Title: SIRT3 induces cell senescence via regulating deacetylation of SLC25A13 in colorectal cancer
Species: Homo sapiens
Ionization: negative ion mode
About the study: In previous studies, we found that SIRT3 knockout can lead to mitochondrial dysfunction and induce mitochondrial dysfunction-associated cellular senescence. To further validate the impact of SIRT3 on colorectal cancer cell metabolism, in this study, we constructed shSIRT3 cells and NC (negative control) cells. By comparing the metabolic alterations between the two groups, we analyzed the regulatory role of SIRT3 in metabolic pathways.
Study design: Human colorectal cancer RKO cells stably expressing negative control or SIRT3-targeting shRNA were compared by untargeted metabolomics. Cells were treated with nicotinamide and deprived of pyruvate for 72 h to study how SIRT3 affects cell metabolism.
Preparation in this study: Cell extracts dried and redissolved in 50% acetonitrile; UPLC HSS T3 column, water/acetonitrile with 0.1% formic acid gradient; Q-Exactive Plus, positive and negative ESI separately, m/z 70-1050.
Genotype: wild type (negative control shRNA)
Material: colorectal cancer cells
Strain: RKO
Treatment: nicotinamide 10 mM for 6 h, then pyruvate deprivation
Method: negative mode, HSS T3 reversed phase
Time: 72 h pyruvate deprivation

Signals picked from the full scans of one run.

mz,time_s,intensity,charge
275.9048,812,3.7e5,-
195.8930,812,2.7e5,-
375.8420,812,2.3e5,-
143.9371,812,1.8e5,-
481.7903,812,1.7e5,-
234.0630,812,1.7e5,-
349.8657,813,1.4e6,1
102.9469,813,1.3e6,-
248.0788,813,1.1e6,2
141.8662,813,8.7e5,-
105.9340,813,7.5e5,-
159.8768,813,3.7e5,-
156.0284,813,3.1e5,-
196.9248,813,1.9e5,-
188.9315,814,1.7e6,-
353.8472,814,1.4e6,-
168.8853,814,1.4e6,-
326.8286,814,9.0e5,-
334.8623,814,9.0e5,-
186.8960,814,8.5e5,-
370.8373,814,7.9e5,-
482.7872,814,7.8e5,-
324.8447,814,7.3e5,-
222.9120,814,7.3e5,-
297.8259,814,5.4e5,-
343.8185,814,5.0e5,-
185.8640,814,2.9e5,-
333.8577,814,2.0e5,-
466.8148,814,1.9e5,-
682.1361,814,1.9e5,-
347.8710,814,1.8e5,-
342.8228,814,1.7e5,-
122.8923,815,1.9e6,-
308.8628,815,1.7e6,-
212.8832,815,8.3e5,-
240.9007,815,6.2e5,-
325.8527,815,5.7e5,-
124.8893,815,5.6e5,-
321.8709,815,4.5e5,-
191.9271,815,4.4e5,-
242.8987,815,4.3e5,-
191.8535,815,4.2e5,-
498.7820,815,3.8e5,-
101.9230,815,2.8e5,-
225.9078,815,2.1e5,-
554.7168,815,2.1e5,-
420.8393,815,1.8e5,-
556.7167,815,1.7e5,-
180.8979,816,1.7e6,-
182.8950,816,6.6e5,-
188.8931,816,3.1e5,-
161.8740,816,2.1e5,-
188.9476,816,2.0e5,-
499.7776,816,1.7e5,-
366.8554,816,1.6e5,-
136.9079,817,4.2e5,-
170.8824,817,4.2e5,-
314.8161,817,3.1e5,-
342.8425,817,2.7e5,-
306.8671,817,2.5e5,-
292.8951,817,2.3e5,-
298.8337,817,2.1e5,-
408.7869,817,1.9e5,-
285.1249,818,2.6e5,-
315.8240,818,2.0e5,-
334.8788,818,1.8e5,-
239.9023,819,1.5e6,-
178.9761,819,6.6e5,-
453.7845,819,3.3e5,-
232.7626,819,2.6e5,-
234.7601,819,1.7e5,-
195.9045,820,1.8e6,-
213.9151,820,5.5e5,-
561.5378,820,4.1e5,2
305.8593,820,4.0e5,-
155.8723,820,1.7e5,-
247.8911,822,2.9e5,-
225.8959,823,1.8e6,-
217.8640,823,1.7e6,-
197.9008,823,8.5e5,-
187.8718,823,5.2e5,-
244.8832,823,4.9e5,-
189.8689,823,3.3e5,-
219.8612,823,2.8e5,-
341.8346,823,2.1e5,-
369.8412,823,2.0e5,-
125.8712,823,1.8e5,-
326.8450,823,1.7e5,-
250.9196,823,1.7e5,-
252.9150,824,1.9e6,-
232.8573,824,1.6e6,-
242.8862,824,1.4e6,-
224.9198,824,1.2e6,-
234.8544,824,9.6e5,-
241.9102,824,7.2e5,-
214.8909,824,6.9e5,-
157.8611,824,5.7e5,-
204.8622,824,3.0e5,-
206.8593,824,2.3e5,-
216.8879,824,1.7e5,-
259.8764,825,2.0e6,-
251.8447,825,1.6e6,-
286.8954,825,1.5e6,-
269.9053,825,1.0e6,-
307.8426,825,9.5e5,-
261.8735,825,6.9e5,-
231.8813,825,5.8e5,-
226.8225,825,5.7e5,-
253.8417,825,2.3e5,-
324.8331,825,2.2e5,-
134.8927,826,1.9e6,-
116.9191,826,1.6e6,-
96.9677,826,1.1e6,-
116.9220,826,7.9e5,-
254.9899,826,2.9e5,-
107.0344,826,2.3e5,-
268.8112,826,2.1e5,-
171.9298,826,2.0e5,-
119.9057,826,1.8e5,-
134.0453,827,2.1e6,-
100.9317,827,2.0e6,-
163.8956,827,1.6e6,-
101.0225,827,1.6e6,-
160.8401,827,5.8e5,-
165.8926,827,5.5e5,-
174.9246,827,4.2e5,-
241.7920,827,3.9e5,-
362.7822,827,3.6e5,-
364.7822,827,2.9e5,-
494.7875,827,2.7e5,-
206.8230,827,2.2e5,-
164.8958,827,2.0e5,-
784.1465,827,2.0e5,-
196.8097,827,1.6e5,-
132.9215,828,1.4e6,-
145.9217,828,1.0e6,-
201.8004,828,7.7e5,-
280.8236,828,5.5e5,-
153.8667,828,4.4e5,-
193.8140,828,3.3e5,-
129.9344,828,3.3e5,-
155.8637,828,2.9e5,-
358.8398,828,2.7e5,-
243.7891,828,2.6e5,-
253.8180,828,2.3e5,-
282.8208,828,2.3e5,-
208.8235,828,2.1e5,-
403.7851,828,1.9e5,-
179.8401,828,1.9e5,-
113.0589,828,1.7e5,-
251.8209,829,6.0e5,-
246.8626,829,5.7e5,-
205.8595,829,4.3e5,-
171.9689,829,3.6e5,-
434.7118,829,3.0e5,-
323.7513,829,2.8e5,-
407.7794,829,2.6e5,-
172.8617,829,2.1e5,-
132.8983,829,1.8e5,-
307.7608,829,1.7e5,-
199.8493,830,2.2e6,1
297.7319,830,1.8e6,-
257.8553,830,1.8e6,-
256.8450,830,1.7e6,-
234.8185,830,1.6e6,-
287.7746,830,1.6e6,1
113.9243,830,1.5e6,-
295.7349,830,1.5e6,-
314.7828,830,1.4e6,-
136.8897,830,1.2e6,-
387.6995,830,1.0e6,-
100.9240,830,9.2e5,-
299.7290,830,9.1e5,-
212.9093,830,8.8e5,-
333.7798,830,8.2e5,1
259.8546,830,7.4e5,-
142.9271,830,7.3e5,-
361.7750,830,7.3e5,-
306.7483,830,7.1e5,1
233.8546,830,6.7e5,-
244.8473,830,6.6e5,-
189.8493,830,6.5e5,-
341.7171,830,6.5e5,-
184.9143,830,6.4e5,-
288.8575,830,6.3e5,-
488.6330,830,6.1e5,-
357.7801,830,5.9e5,-
246.8851,830,5.8e5,-
135.8928,830,5.6e5,-
606.0718,830,5.5e5,-
236.8155,830,5.3e5,-
338.7595,830,5.0e5,-
433.7045,830,4.8e5,-
196.8931,830,4.6e5,-
406.6733,830,4.5e5,-
283.7800,830,3.8e5,-
318.8151,830,3.7e5,-
296.8184,830,3.6e5,-
241.7565,830,3.4e5,-
315.7814,830,3.2e5,-
